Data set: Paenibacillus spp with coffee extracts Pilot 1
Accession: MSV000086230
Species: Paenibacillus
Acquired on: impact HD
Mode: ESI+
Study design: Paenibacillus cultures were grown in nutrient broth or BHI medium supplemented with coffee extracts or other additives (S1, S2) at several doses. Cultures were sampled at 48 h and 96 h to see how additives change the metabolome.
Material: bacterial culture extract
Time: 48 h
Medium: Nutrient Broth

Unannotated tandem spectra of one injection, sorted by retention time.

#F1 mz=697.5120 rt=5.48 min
157.1000:999 695.4400:619 695.9388:408 99.0513:363 115.0481:356 694.4458:336 694.9492:298 693.9255:177 158.1035:143 117.0642:118

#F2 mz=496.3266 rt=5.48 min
496.3255:999 495.2985:25 495.8014:8

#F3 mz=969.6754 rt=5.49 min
969.6751:999 967.6226:14

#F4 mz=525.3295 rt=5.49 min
525.3292:999 496.3260:182 496.8263:74 497.3287:15 133.0609:15 488.3080:13 117.0281:12 124.0538:9 523.3299:7 117.0650:7

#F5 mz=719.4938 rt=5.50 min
719.4937:999 677.4455:8

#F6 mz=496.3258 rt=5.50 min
496.3260:999 495.3001:22 495.8022:11

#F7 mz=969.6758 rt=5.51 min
969.6755:999 967.6230:18

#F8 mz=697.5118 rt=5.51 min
157.0999:999 695.4388:529 695.9388:398 99.0515:365 694.4463:321 115.0488:306 694.9496:227 117.0637:202 693.9361:182 133.0609:148

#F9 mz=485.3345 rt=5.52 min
117.0639:999 313.1878:619 389.2412:578 447.2870:513 175.1116:511 371.2377:453 429.2802:298 331.1965:290 273.1581:204 99.0506:194

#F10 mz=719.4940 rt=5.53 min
719.4939:999 717.4707:13 677.4470:7 696.4257:6 133.0613:5 696.0953:5

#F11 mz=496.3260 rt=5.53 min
496.3258:999 495.3011:20 495.8003:8

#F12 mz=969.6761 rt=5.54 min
969.6749:999 967.6243:16 967.1094:7 966.6074:6

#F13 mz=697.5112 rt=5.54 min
695.4367:999 694.4408:876 693.9423:775 133.0613:724 695.9453:642 177.0916:619 157.0997:530 694.9445:483 89.0298:426 144.0528:388

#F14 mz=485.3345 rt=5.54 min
389.2441:999 117.0644:925 447.2878:746 175.1119:636 313.1870:511 331.2003:358 233.1602:277 429.2768:273 390.2499:260 371.2363:234

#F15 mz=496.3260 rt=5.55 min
496.3257:999 495.3048:23 495.8078:10

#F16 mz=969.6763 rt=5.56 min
969.6749:999 967.1058:34 966.6075:31 967.6176:27 968.1115:9

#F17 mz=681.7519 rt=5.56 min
681.7506:999 679.4412:360 679.9446:283 678.4169:119 678.9171:108 133.0612:61 652.4000:49 652.7335:46 177.0920:45 652.0660:43

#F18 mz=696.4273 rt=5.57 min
696.4258:999 693.4395:462 693.9424:373 694.4437:183 666.7403:103 667.0727:102 133.0608:85 652.3982:82 652.0613:79 667.4098:66

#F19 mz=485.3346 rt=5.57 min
447.2913:999 389.2424:791 117.0641:725 175.1115:560 331.1974:517 313.1866:403 371.2313:372 448.2877:240 390.2458:223 233.1591:208

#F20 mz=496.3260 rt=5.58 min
496.3255:999 495.3165:61 495.8186:22

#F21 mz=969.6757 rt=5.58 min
969.6755:999 967.6551:65 967.1073:37 966.6073:35 968.1131:8

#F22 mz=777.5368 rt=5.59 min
777.5366:999 774.5049:12 775.0024:10 775.5087:5

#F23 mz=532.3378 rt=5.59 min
532.3373:999 496.3261:462 496.8269:272 497.3294:109 131.0444:21 117.0281:20 497.8329:19 495.3141:15 363.1644:14

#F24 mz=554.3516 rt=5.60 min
554.3511:999 525.3477:47 525.8487:24 117.0288:16 518.3445:10 526.3539:9 496.3257:8 133.0603:8 117.0635:7 496.8275:5

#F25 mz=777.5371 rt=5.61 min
777.5366:999 774.5042:9 775.0079:7

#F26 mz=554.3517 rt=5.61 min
554.3511:999 525.3461:66 525.8491:32 117.0280:11 496.3245:9 526.3469:8 552.3527:7 371.1973:6

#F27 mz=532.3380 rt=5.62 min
532.3370:999 496.3266:369 496.8267:220 497.3274:90 495.3167:24 363.1628:21 131.0459:19 497.8363:18 117.0274:18 495.8195:17

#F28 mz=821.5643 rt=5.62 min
821.5633:999 818.5296:46 819.0320:32 819.5355:21 799.5201:12 519.2621:6 820.0217:6 751.5217:5

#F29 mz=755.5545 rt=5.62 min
157.0999:999 752.4937:786 752.9949:583 115.0479:367 99.0515:320 753.4960:312 117.0644:130 158.1024:117 753.9948:110 751.5206:101

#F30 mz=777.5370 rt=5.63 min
777.5369:999 774.5046:7 775.0054:5
